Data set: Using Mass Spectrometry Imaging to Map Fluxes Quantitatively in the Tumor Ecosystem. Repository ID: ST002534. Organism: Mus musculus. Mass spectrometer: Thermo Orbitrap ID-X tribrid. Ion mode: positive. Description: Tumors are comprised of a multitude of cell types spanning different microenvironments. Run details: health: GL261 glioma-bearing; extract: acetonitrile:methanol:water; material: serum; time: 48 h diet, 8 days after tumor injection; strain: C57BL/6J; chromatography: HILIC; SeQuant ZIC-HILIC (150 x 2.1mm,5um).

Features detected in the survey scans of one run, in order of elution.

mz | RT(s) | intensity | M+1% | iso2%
390.891 | 570 | 7.7e3 | - | -
792.747 | 570 | 7.5e3 | - | -
104.083 | 570 | 6.5e3 | - | -
394.891 | 573 | 1.1e5 | - | -
750.791 | 573 | 2.6e4 | - | -
104.092 | 573 | 9.2e3 | - | -
150.055 | 573 | 7.7e3 | - | -
176.107 | 573 | 5.6e3 | - | -
130.050 | 573 | 4.6e3 | - | -
726.845 | 575 | 4.6e4 | - | -
144.979 | 575 | 9.7e3 | - | -
139.112 | 575 | 8.0e3 | - | -
116.037 | 575 | 7.4e3 | - | -
193.134 | 575 | 7.1e3 | - | -
177.127 | 575 | 6.4e3 | - | -
220.133 | 575 | 6.3e3 | - | -
126.103 | 577 | 1.4e5 | 10 | -
411.918 | 577 | 2.5e4 | - | -
89.071 | 577 | 1.3e4 | - | -
106.065 | 577 | 7.3e3 | - | -
212.128 | 577 | 4.8e3 | - | -
122.071 | 579 | 1.3e4 | - | -
187.108 | 579 | 7.8e3 | - | -
131.082 | 579 | 6.3e3 | - | -
133.086 | 579 | 5.7e3 | - | -
399.347 | 579 | 5.0e3 | - | -
106.086 | 581 | 2.4e4 | - | -
122.101 | 581 | 9.3e3 | - | -
772.772 | 581 | 8.7e3 | - | -
209.103 | 581 | 6.9e3 | - | -
166.107 | 581 | 6.7e3 | - | -
265.112 | 581 | 6.6e3 | - | -
259.975 | 581 | 6.4e3 | - | -
412.873 | 581 | 6.2e3 | - | -
169.072 | 581 | 5.3e3 | - | -
175.144 | 584 | 6.0e4 | - | -
176.967 | 584 | 3.1e4 | - | -
202.040 | 584 | 8.4e3 | - | -
96.081 | 584 | 7.0e3 | - | -
193.097 | 584 | 5.0e3 | - | -
204.123 | 586 | 5.3e3 | - | -
176.967 | 588 | 2.8e4 | - | -
122.093 | 588 | 1.4e4 | - | -
128.107 | 588 | 6.5e3 | - | -
395.891 | 588 | 5.0e3 | - | -
127.123 | 588 | 4.9e3 | - | -
170.154 | 588 | 4.2e3 | - | -
134.118 | 590 | 3.6e4 | - | -
133.105 | 590 | 8.1e3 | - | -
153.102 | 590 | 7.2e3 | - | -
97.005 | 590 | 6.9e3 | - | -
153.074 | 590 | 5.6e3 | - | -
80.024 | 590 | 5.6e3 | - | -
135.112 | 592 | 1.3e4 | - | -
168.102 | 592 | 6.6e3 | - | -
352.923 | 595 | 7.9e3 | - | -
401.879 | 595 | 6.5e3 | - | -
532.384 | 595 | 5.9e3 | - | -
400.306 | 595 | 5.1e3 | - | -
162.112 | 597 | 2.1e4 | - | -
204.147 | 597 | 7.7e3 | - | -
206.160 | 597 | 7.4e3 | - | -
149.132 | 597 | 6.1e3 | - | -
283.175 | 597 | 5.7e3 | - | -
244.191 | 597 | 5.5e3 | - | -
290.160 | 597 | 5.5e3 | - | -
170.092 | 597 | 5.3e3 | - | -
163.112 | 597 | 5.2e3 | - | -
108.056 | 597 | 5.1e3 | - | -
208.133 | 597 | 4.9e3 | - | -
99.067 | 597 | 4.6e3 | - | -
151.096 | 599 | 2.2e4 | - | -
158.129 | 599 | 8.3e3 | - | -
357.250 | 599 | 8.2e3 | - | -
112.095 | 599 | 5.3e3 | - | -
178.086 | 599 | 4.9e3 | - | -
168.066 | 599 | 4.6e3 | - | -
226.144 | 599 | 4.3e3 | - | -
254.948 | 601 | 4.4e4 | - | -
314.915 | 601 | 9.8e3 | - | -
352.948 | 601 | 9.5e3 | - | -
186.112 | 601 | 7.5e3 | - | -
155.118 | 601 | 5.9e3 | - | -
354.908 | 601 | 5.3e3 | - | -
120.102 | 601 | 4.8e3 | - | -
276.930 | 603 | 2.7e4 | - | -
676.712 | 603 | 1.8e4 | - | -
182.118 | 603 | 5.9e3 | - | -
211.169 | 603 | 5.3e3 | - | -
136.087 | 603 | 5.3e3 | - | -
258.978 | 603 | 5.1e3 | - | -
195.102 | 603 | 4.8e3 | - | -
164.128 | 606 | 5.3e4 | 7 | -
206.025 | 606 | 6.7e3 | - | -
729.811 | 606 | 5.3e3 | - | -
146.984 | 608 | 6.1e3 | - | -
218.211 | 608 | 5.8e3 | - | -
165.114 | 608 | 4.6e3 | - | -
240.968 | 608 | 4.3e3 | - | -
201.160 | 608 | 4.2e3 | - | -
73.076 | 612 | 1.2e4 | - | -
174.077 | 612 | 4.9e3 | - | -
144.138 | 612 | 4.7e3 | - | -
176.967 | 615 | 3.2e4 | - | -
144.979 | 615 | 1.1e4 | - | -
144.987 | 615 | 7.5e3 | - | -
92.016 | 615 | 6.1e3 | - | -
334.186 | 615 | 4.3e3 | - | -
721.889 | 617 | 5.0e3 | - | -
187.096 | 617 | 4.3e3 | - | -
76.076 | 619 | 2.1e4 | - | -
167.074 | 619 | 9.2e3 | - | -
215.175 | 619 | 6.1e3 | - | -
209.154 | 619 | 5.2e3 | - | -
395.891 | 619 | 4.4e3 | - | -
130.050 | 619 | 4.0e3 | - | -
374.917 | 621 | 1.6e5 | - | -
98.096 | 621 | 9.7e3 | - | -
176.981 | 621 | 7.7e3 | - | -
251.185 | 621 | 6.9e3 | - | -
212.164 | 621 | 6.5e3 | - | -
673.780 | 621 | 6.1e3 | - | -
117.102 | 621 | 6.1e3 | - | -
680.480 | 621 | 6.0e3 | - | -
629.838 | 621 | 5.9e3 | - | -
225.196 | 621 | 5.5e3 | - | -
91.095 | 621 | 5.4e3 | - | -
206.154 | 621 | 5.4e3 | - | -
594.845 | 621 | 4.4e3 | - | -
147.931 | 624 | 9.0e3 | - | -
192.159 | 624 | 5.7e3 | - | -
132.081 | 624 | 4.7e3 | - | -
116.107 | 626 | 1.3e4 | - | -
413.988 | 626 | 6.7e3 | - | -
100.039 | 626 | 6.3e3 | - | -
238.024 | 626 | 6.2e3 | - | -
119.117 | 626 | 6.0e3 | - | -
212.128 | 626 | 5.4e3 | - | -
400.306 | 626 | 4.5e3 | - | -
229.143 | 626 | 3.8e3 | - | -
191.139 | 628 | 3.3e4 | - | -
714.681 | 628 | 2.2e4 | - | -
722.691 | 628 | 1.1e4 | - | -
713.685 | 628 | 9.1e3 | - | -
703.670 | 628 | 8.9e3 | - | -
712.686 | 628 | 8.2e3 | - | -
273.955 | 628 | 4.7e3 | - | -
705.665 | 630 | 2.6e4 | 20 | -
81.053 | 630 | 5.9e3 | - | -
399.347 | 632 | 5.9e3 | - | -
226.144 | 632 | 4.3e3 | - | -
485.025 | 635 | 2.5e4 | - | -
146.984 | 635 | 5.6e3 | - | -
155.070 | 635 | 4.8e3 | - | -
115.087 | 637 | 1.5e5 | 7 | -
70.065 | 637 | 8.5e4 | 7 | -
257.933 | 637 | 4.7e4 | - | -
200.139 | 637 | 3.6e4 | - | -
660.989 | 637 | 1.7e4 | - | -
144.979 | 637 | 1.2e4 | - | -
309.061 | 637 | 1.2e4 | - | -
682.971 | 637 | 1.1e4 | - | -
836.953 | 637 | 9.8e3 | - | -
684.934 | 637 | 9.6e3 | - | -
433.897 | 637 | 9.4e3 | - | -
176.979 | 637 | 8.4e3 | - | -
197.117 | 637 | 6.0e3 | - | -
107.049 | 637 | 5.7e3 | - | -
526.981 | 637 | 5.6e3 | - | -
122.101 | 637 | 5.4e3 | - | -
108.056 | 637 | 5.4e3 | - | -
193.159 | 637 | 4.8e3 | - | -
170.129 | 637 | 4.6e3 | - | -
135.112 | 639 | 1.6e4 | - | -
507.007 | 639 | 1.6e4 | - | -
331.043 | 639 | 9.3e3 | - | -
177.127 | 639 | 6.0e3 | - | -
87.044 | 639 | 6.0e3 | - | -
157.086 | 639 | 5.1e3 | - | -
171.138 | 641 | 7.9e3 | - | -
133.105 | 641 | 7.6e3 | - | -
239.128 | 641 | 5.3e3 | - | -
121.076 | 641 | 5.2e3 | - | -
656.753 | 641 | 5.2e3 | - | -
318.300 | 641 | 4.8e3 | - | -
95.997 | 644 | 4.4e3 | - | -
237.185 | 644 | 4.3e3 | - | -
246.181 | 646 | 4.0e4 | - | -
128.071 | 646 | 3.7e4 | - | -
102.055 | 646 | 1.5e4 | - | -
152.092 | 646 | 1.1e4 | - | -
158.081 | 646 | 6.1e3 | - | -
149.096 | 646 | 6.0e3 | - | -
270.148 | 646 | 5.6e3 | - | -
174.077 | 646 | 5.3e3 | - | -
170.065 | 646 | 4.8e3 | - | -
99.067 | 646 | 4.7e3 | - | -
161.128 | 648 | 7.6e4 | 8 | -
189.135 | 648 | 2.6e4 | 20 | -
396.887 | 648 | 1.1e4 | - | -
352.922 | 648 | 7.4e3 | - | -
147.117 | 648 | 5.6e3 | - | -
140.071 | 648 | 5.6e3 | - | -
136.087 | 648 | 4.7e3 | - | -
369.962 | 648 | 4.7e3 | - | -
187.144 | 648 | 4.3e3 | - | -
156.138 | 650 | 8.6e3 | - | -
119.060 | 650 | 6.1e3 | - | -
680.480 | 650 | 4.9e3 | - | -
721.890 | 650 | 4.8e3 | - | -
185.117 | 653 | 5.1e3 | - | -
150.055 | 653 | 5.0e3 | - | -
219.138 | 653 | 4.3e3 | - | -
276.196 | 655 | 3.3e4 | 18 | -
438.855 | 655 | 1.2e4 | - | -
596.809 | 655 | 1.1e4 | - | -
190.051 | 655 | 6.7e3 | - | -
209.165 | 655 | 6.3e3 | - | -
729.810 | 655 | 6.1e3 | - | -
236.909 | 655 | 5.1e3 | - | -
416.873 | 657 | 4.5e4 | - | -
396.899 | 657 | 4.0e4 | - | -
572.863 | 657 | 2.5e4 | - | -
634.793 | 657 | 7.6e3 | - | -
218.211 | 657 | 5.6e3 | - | -
116.037 | 657 | 3.9e3 | - | -
337.899 | 659 | 2.6e4 | - | -
242.917 | 659 | 6.4e3 | - | -
135.080 | 659 | 6.3e3 | - | -
354.908 | 659 | 5.8e3 | - | -
146.984 | 659 | 5.7e3 | - | -
150.077 | 659 | 5.2e3 | - | -
193.159 | 659 | 4.8e3 | - | -
354.915 | 659 | 4.4e3 | - | -
201.160 | 659 | 4.3e3 | - | -
195.102 | 659 | 4.2e3 | - | -
123.055 | 661 | 1.5e5 | - | -
418.881 | 661 | 8.8e3 | - | -
148.087 | 661 | 5.4e3 | - | -
147.092 | 661 | 5.0e3 | - | -
244.191 | 661 | 4.7e3 | - | -
400.306 | 661 | 4.4e3 | - | -
273.955 | 661 | 4.1e3 | - | -
159.124 | 664 | 9.4e3 | - | -
158.118 | 664 | 6.7e3 | - | -
251.122 | 664 | 6.1e3 | - | -
246.206 | 664 | 5.8e3 | - | -
211.169 | 664 | 5.2e3 | - | -
190.126 | 664 | 5.1e3 | - | -
494.851 | 664 | 5.1e3 | - | -
173.081 | 664 | 5.0e3 | - | -
594.845 | 664 | 4.8e3 | - | -
150.066 | 664 | 4.8e3 | - | -
748.827 | 666 | 1.6e4 | - | -
572.850 | 666 | 5.9e3 | - | -
202.925 | 666 | 4.8e3 | - | -
153.066 | 668 | 6.0e3 | - | -
167.081 | 668 | 5.5e3 | - | -
318.300 | 668 | 5.2e3 | - | -
175.148 | 668 | 4.7e3 | - | -
176.967 | 670 | 2.6e4 | - | -
398.875 | 670 | 9.4e3 | - | -
299.258 | 670 | 4.6e3 | - | -
87.044 | 673 | 5.6e3 | - | -
155.070 | 675 | 5.3e3 | - | -
104.071 | 677 | 7.6e4 | - | -
696.987 | 677 | 2.5e4 | - | -
308.091 | 677 | 1.8e4 | - | -
850.969 | 677 | 1.5e4 | - | -
720.932 | 677 | 8.9e3 | - | -
676.008 | 677 | 5.9e3 | - | -
120.066 | 677 | 5.8e3 | - | -
154.097 | 677 | 5.0e3 | - | -
108.056 | 677 | 4.5e3 | - | -
156.077 | 679 | 4.6e4 | - | -
94.065 | 679 | 1.7e4 | - | -
130.083 | 679 | 1.7e4 | - | -
540.997 | 679 | 8.9e3 | - | -
335.130 | 679 | 8.1e3 | - | -
718.969 | 679 | 6.6e3 | - | -
194.085 | 681 | 9.8e4 | 10 | -
147.116 | 681 | 2.6e4 | - | -
112.087 | 681 | 1.8e4 | - | -
102.091 | 681 | 1.6e4 | - | -
147.117 | 681 | 1.6e4 | - | -
845.056 | 681 | 1.2e4 | - | -
85.065 | 681 | 9.4e3 | - | -
544.968 | 681 | 7.7e3 | - | -
147.119 | 681 | 6.7e3 | - | -
100.087 | 681 | 5.9e3 | - | -
131.082 | 681 | 5.6e3 | - | -
129.102 | 684 | 1.5e5 | - | -
323.077 | 684 | 8.0e4 | - | -
358.201 | 684 | 7.5e4 | 12 | -
645.146 | 684 | 6.1e4 | 16 | -
821.110 | 684 | 3.7e4 | 18 | -
469.182 | 684 | 3.6e4 | - | -
112.076 | 684 | 3.3e4 | - | -
84.082 | 684 | 2.4e4 | - | -
130.089 | 684 | 2.4e4 | - | -
293.218 | 684 | 2.2e4 | - | -
667.128 | 684 | 1.9e4 | - | -
84.082 | 684 | 1.8e4 | - | -
669.092 | 684 | 1.8e4 | - | -
522.986 | 684 | 1.7e4 | - | -
191.103 | 684 | 1.6e4 | - | -
270.148 | 684 | 1.5e4 | - | -
843.092 | 684 | 1.3e4 | - | -
234.077 | 684 | 1.2e4 | - | -
491.164 | 684 | 8.7e3 | - | -
234.185 | 684 | 7.9e3 | - | -
131.083 | 684 | 7.1e3 | - | -
67.054 | 684 | 6.8e3 | - | -
213.095 | 684 | 6.2e3 | - | -
85.078 | 684 | 5.1e3 | - | -
499.041 | 686 | 1.4e5 | 8 | -
345.059 | 686 | 6.2e4 | - | -
675.005 | 686 | 4.9e4 | - | -
521.023 | 686 | 4.2e4 | - | -
698.950 | 686 | 1.8e4 | - | -
130.089 | 686 | 1.6e4 | - | -
169.095 | 686 | 1.6e4 | - | -
367.041 | 686 | 1.2e4 | - | -
365.045 | 686 | 1.1e4 | - | -
383.044 | 686 | 1.0e4 | - | -
345.046 | 686 | 9.9e3 | - | -
147.108 | 686 | 9.2e3 | - | -
522.999 | 686 | 9.0e3 | - | -
521.010 | 686 | 7.7e3 | - | -
152.057 | 686 | 4.7e3 | - | -
137.060 | 688 | 1.4e4 | - | -
405.025 | 688 | 9.7e3 | - | -
191.077 | 688 | 8.5e3 | - | -
220.133 | 688 | 6.7e3 | - | -
128.143 | 688 | 5.3e3 | - | -
212.128 | 688 | 5.1e3 | - | -
80.024 | 688 | 4.4e3 | - | -
212.101 | 690 | 9.0e3 | - | -
172.153 | 690 | 7.3e3 | - | -
872.950 | 690 | 7.1e3 | - | -
142.123 | 690 | 5.7e3 | - | -
200.128 | 690 | 5.4e3 | - | -
244.191 | 690 | 4.7e3 | - | -
321.913 | 690 | 4.5e3 | - | -
125.082 | 692 | 6.6e3 | - | -
874.915 | 692 | 6.0e3 | - | -
251.185 | 692 | 4.3e3 | - | -
136.087 | 692 | 4.0e3 | - | -
122.060 | 692 | 4.0e3 | - | -
198.112 | 695 | 6.1e3 | - | -
150.055 | 695 | 4.5e3 | - | -
135.092 | 695 | 4.2e3 | - | -
169.097 | 697 | 6.2e3 | - | -
177.125 | 699 | 4.5e4 | - | -
99.067 | 699 | 5.7e3 | - | -
208.133 | 699 | 4.7e3 | - | -
168.077 | 701 | 6.6e3 | - | -
150.066 | 701 | 4.6e3 | - | -
103.054 | 701 | 4.6e3 | - | -
237.938 | 703 | 5.9e3 | - | -
122.094 | 706 | 1.1e4 | - | -
85.076 | 706 | 8.9e3 | - | -
112.095 | 706 | 5.6e3 | - | -
116.071 | 708 | 1.5e5 | 5 | -
130.098 | 708 | 1.0e5 | - | -
197.101 | 708 | 2.4e4 | 23 | -
114.103 | 708 | 1.4e4 | - | -
181.139 | 708 | 1.0e4 | - | -
148.112 | 708 | 9.9e3 | - | -
100.039 | 708 | 6.0e3 | - | -
299.258 | 708 | 5.4e3 | - | -
96.056 | 708 | 4.9e3 | - | -
158.092 | 710 | 1.5e5 | - | -
176.116 | 710 | 7.2e4 | 20 | -
179.132 | 710 | 6.8e4 | - | -
70.065 | 710 | 6.2e4 | - | -
175.124 | 710 | 4.7e4 | 11 | 30
159.096 | 710 | 3.3e4 | - | -
180.138 | 710 | 2.4e4 | - | -
175.115 | 710 | 2.3e4 | - | -
175.123 | 710 | 2.3e4 | - | -
703.011 | 710 | 2.2e4 | - | -
131.101 | 710 | 2.1e4 | - | -
527.047 | 710 | 1.9e4 | - | -
175.113 | 710 | 1.4e4 | - | -
724.993 | 710 | 1.3e4 | - | -
175.125 | 710 | 1.2e4 | - | -
550.993 | 710 | 1.1e4 | - | -
726.956 | 710 | 1.0e4 | - | -
373.065 | 710 | 1.0e4 | - | -
351.083 | 710 | 9.8e3 | - | -
157.108 | 710 | 9.0e3 | - | -
549.029 | 710 | 6.4e3 | - | -
167.081 | 710 | 5.5e3 | - | -
127.075 | 710 | 5.4e3 | - | -
318.300 | 710 | 5.3e3 | - | -
170.140 | 710 | 5.1e3 | - | -
147.092 | 710 | 5.0e3 | - | -
149.132 | 710 | 5.0e3 | - | -
572.974 | 710 | 5.0e3 | - | -
